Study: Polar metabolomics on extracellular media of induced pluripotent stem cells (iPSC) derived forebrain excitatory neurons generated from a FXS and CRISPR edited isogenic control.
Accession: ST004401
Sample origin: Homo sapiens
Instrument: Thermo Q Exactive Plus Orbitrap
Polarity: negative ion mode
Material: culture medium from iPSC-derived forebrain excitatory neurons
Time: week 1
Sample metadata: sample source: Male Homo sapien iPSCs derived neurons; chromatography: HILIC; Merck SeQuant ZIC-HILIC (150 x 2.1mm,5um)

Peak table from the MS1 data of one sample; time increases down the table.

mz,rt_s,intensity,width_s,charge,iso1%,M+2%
201.089,925,4.0e4,19,-,-,-
118.008,925,3.9e4,9,-,-,-
126.019,925,3.7e4,26,-,-,-
71.012,925,3.6e4,89,-,-,-
215.068,925,3.5e4,6,-,-,-
164.065,925,3.5e4,16,-,-,-
218.104,925,3.4e4,20,-,-,-
76.990,925,3.4e4,25,-,-,-
221.068,925,3.2e4,4,-,-,-
197.057,925,3.2e4,7,-,-,-
72.992,925,3.2e4,19,-,-,-
254.105,925,3.2e4,6,-,-,-
83.013,925,3.2e4,39,-,-,-
211.097,925,3.1e4,20,-,-,-
139.061,925,3.1e4,9,-,-,-
215.057,925,3.0e4,13,-,-,-
87.044,926,2.6e5,20,-,-,-
147.055,926,5.0e4,22,-,-,-
192.919,926,3.0e4,17,-,-,-
132.983,928,3.9e4,78,-,-,-
74.992,929,1.9e5,38,-,-,-
116.932,929,3.9e4,19,-,-,-
132.039,931,5.0e4,28,-,-,-
137.054,931,4.0e4,16,-,-,-
163.050,931,3.7e4,13,-,-,-
90.922,931,3.1e4,42,-,-,-
170.996,933,3.2e4,7,-,-,-
159.893,935,3.4e4,81,-,-,-
140.977,935,3.0e4,13,-,-,-
121.028,936,2.3e5,33,-,-,-
74.023,936,1.9e5,6,-,-,-
146.965,936,1.8e5,61,-,-,-
207.088,936,4.0e4,7,-,-,-
199.133,936,3.4e4,26,-,-,-
94.040,938,3.5e4,6,-,-,-
84.019,938,3.1e4,6,-,-,-
155.045,938,3.1e4,6,-,-,-
71.012,938,3.0e4,9,-,-,-
156.066,938,3.0e4,6,-,-,-
196.909,939,3.5e4,45,-,-,-
135.049,939,2.9e4,6,-,-,-
94.003,944,1.6e5,6,-,-,-
117.020,944,1.6e5,13,-,-,-
191.057,944,1.5e5,6,-,-,-
151.062,944,1.1e5,6,-,-,-
134.071,944,9.5e4,17,-,-,-
104.024,944,8.3e4,6,-,-,-
143.035,944,7.7e4,7,-,-,-
226.073,944,7.1e4,6,-,-,-
219.088,944,7.1e4,4,-,-,-
232.084,944,7.0e4,3,-,-,-
212.057,944,6.9e4,7,-,-,-
229.084,944,6.8e4,6,-,-,-
189.041,944,6.6e4,6,-,-,-
230.104,944,6.2e4,6,-,-,-
220.084,944,6.1e4,3,-,-,-
136.014,944,5.9e4,7,-,-,-
239.105,944,5.9e4,3,-,-,-
242.104,944,5.9e4,6,-,-,-
218.068,944,5.7e4,28,-,-,-
240.089,944,5.4e4,6,-,-,-
188.093,944,5.2e4,6,-,-,-
246.100,944,5.0e4,3,-,-,-
126.030,944,5.0e4,10,-,-,-
230.068,944,4.9e4,4,-,-,-
180.077,944,4.9e4,6,-,-,-
164.065,944,4.7e4,9,-,-,-
244.084,944,4.6e4,7,-,-,-
126.019,944,4.5e4,6,-,-,-
144.019,944,4.5e4,17,-,-,-
123.038,944,4.2e4,15,-,-,-
269.116,944,4.2e4,4,-,-,-
115.050,944,4.1e4,81,-,-,-
223.073,944,4.1e4,6,-,-,-
163.050,944,4.1e4,7,-,-,-
192.077,944,3.9e4,10,-,-,-
174.030,944,3.5e4,13,-,-,-
282.111,944,3.4e4,6,-,-,-
242.068,944,3.4e4,4,-,-,-
227.068,944,3.3e4,6,-,-,-
256.084,944,3.2e4,6,-,-,-
172.070,944,3.2e4,6,-,-,-
229.073,944,3.2e4,6,-,-,-
221.068,944,3.1e4,4,-,-,-
222.078,944,3.1e4,4,-,-,-
167.045,944,3.0e4,6,-,-,-
197.082,944,3.0e4,7,-,-,-
108.032,944,2.9e4,6,-,-,-
116.932,945,3.4e4,10,-,-,-
160.892,945,3.3e4,45,-,-,-
117.019,951,1.3e5,6,-,-,-
104.024,951,7.3e4,12,-,-,-
241.084,951,6.6e4,4,-,-,-
137.046,951,6.5e4,23,-,-,-
118.003,951,5.8e4,10,-,-,-
143.035,951,5.5e4,22,-,-,-
132.039,951,5.0e4,6,-,-,-
119.035,951,5.0e4,7,-,-,-
215.093,951,4.3e4,28,-,-,-
238.073,951,3.8e4,3,-,-,-
122.071,951,3.6e4,15,-,-,-
76.990,951,3.6e4,23,-,-,-
131.043,951,3.4e4,15,-,-,-
215.057,951,3.4e4,7,-,-,-
227.068,951,3.4e4,3,-,-,-
227.094,951,3.3e4,3,-,-,-
231.088,951,3.3e4,4,-,-,-
234.100,951,3.1e4,4,-,-,-
127.014,951,3.1e4,6,-,-,-
96.968,952,1.5e5,12,-,-,-
93.000,952,3.1e4,33,-,-,-
140.071,954,3.1e4,12,-,-,-
117.019,955,9.4e4,9,-,-,-
180.077,955,4.6e4,32,-,-,-
141.066,955,3.9e4,26,-,-,-
115.014,955,3.7e4,9,-,-,-
168.041,955,3.7e4,9,-,-,-
101.034,955,3.2e4,7,-,-,-
108.032,955,3.2e4,23,-,-,-
164.939,957,3.5e4,36,-,-,-
220.084,957,3.3e4,5,-,-,-
102.018,957,3.3e4,17,-,-,-
257.116,958,3.5e4,6,-,-,-
165.074,960,4.1e4,74,-,-,-
87.044,961,2.6e5,9,-,-,-
132.039,961,3.6e4,6,-,-,-
156.066,961,3.2e4,15,-,-,-
117.019,962,9.4e4,7,-,-,-
79.029,964,4.9e4,23,-,-,-
174.041,964,3.2e4,10,-,-,-
172.070,965,3.0e4,25,-,-,-
146.046,967,3.8e4,10,-,-,-
123.038,967,3.7e4,15,-,-,-
107.037,971,5.0e4,15,-,-,-
75.993,971,3.1e4,61,-,-,-
140.034,971,3.0e4,12,-,-,-
74.023,977,1.9e5,41,-,-,-
94.040,977,4.5e4,36,-,-,-
115.014,977,4.1e4,9,-,-,-
97.003,977,3.2e4,16,-,-,-
178.073,977,3.2e4,12,-,-,-
182.056,977,3.0e4,13,-,-,-
117.019,981,6.5e4,6,-,-,-
